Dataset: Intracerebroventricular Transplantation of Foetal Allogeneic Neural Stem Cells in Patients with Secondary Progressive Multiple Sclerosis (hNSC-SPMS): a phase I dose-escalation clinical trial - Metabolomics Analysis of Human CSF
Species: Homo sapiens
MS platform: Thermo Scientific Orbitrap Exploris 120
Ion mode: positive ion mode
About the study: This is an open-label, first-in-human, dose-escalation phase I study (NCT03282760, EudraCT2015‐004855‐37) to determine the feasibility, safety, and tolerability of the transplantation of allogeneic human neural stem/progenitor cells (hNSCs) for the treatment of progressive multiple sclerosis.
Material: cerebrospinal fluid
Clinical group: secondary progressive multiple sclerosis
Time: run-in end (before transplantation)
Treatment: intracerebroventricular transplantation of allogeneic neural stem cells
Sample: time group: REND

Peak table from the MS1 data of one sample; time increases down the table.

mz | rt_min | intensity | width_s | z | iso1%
333.547 | 4.75 | 5.1e4 | 2 | - | -
119.029 | 4.77 | 8.9e4 | 2 | - | -
98.016 | 4.77 | 7.1e4 | 1 | - | -
115.017 | 4.77 | 5.6e4 | 21 | - | -
78.500 | 4.77 | 4.7e4 | 8 | - | -
143.959 | 4.79 | 1.0e5 | 31 | - | -
68.993 | 4.80 | 5.0e5 | 9 | - | -
119.029 | 4.81 | 1.0e5 | 5 | - | -
393.088 | 4.81 | 4.7e4 | 13 | - | -
329.269 | 4.81 | 4.5e4 | 34 | - | -
98.016 | 4.83 | 8.3e4 | 3 | - | -
90.507 | 4.83 | 4.7e5 | 3 | - | -
112.520 | 4.83 | 6.9e4 | 5 | - | -
116.524 | 4.83 | 4.4e4 | 12 | - | -
78.500 | 4.84 | 4.5e4 | 2 | - | -
87.506 | 4.85 | 6.6e4 | 4 | - | -
98.016 | 4.85 | 6.5e4 | 2 | - | -
112.520 | 4.85 | 5.6e4 | 3 | - | -
315.093 | 4.86 | 4.6e4 | 21 | - | -
111.530 | 4.86 | 4.4e4 | 13 | - | -
141.995 | 4.87 | 4.7e4 | 8 | - | -
340.285 | 4.87 | 4.6e4 | 7 | - | -
119.029 | 4.87 | 9.2e4 | 3 | - | -
73.047 | 4.87 | 4.8e4 | 10 | - | -
101.060 | 4.88 | 5.3e4 | 2 | - | -
98.016 | 4.89 | 7.9e4 | 3 | - | -
112.520 | 4.92 | 5.0e4 | 4 | - | -
98.984 | 4.92 | 4.4e4 | 3 | - | -
98.016 | 4.92 | 6.0e4 | 1 | - | -
119.029 | 4.96 | 7.2e4 | 2 | - | -
138.480 | 4.96 | 5.0e4 | 2 | - | -
90.507 | 4.98 | 4.0e5 | 2 | - | -
101.060 | 4.98 | 5.8e4 | 2 | - | -
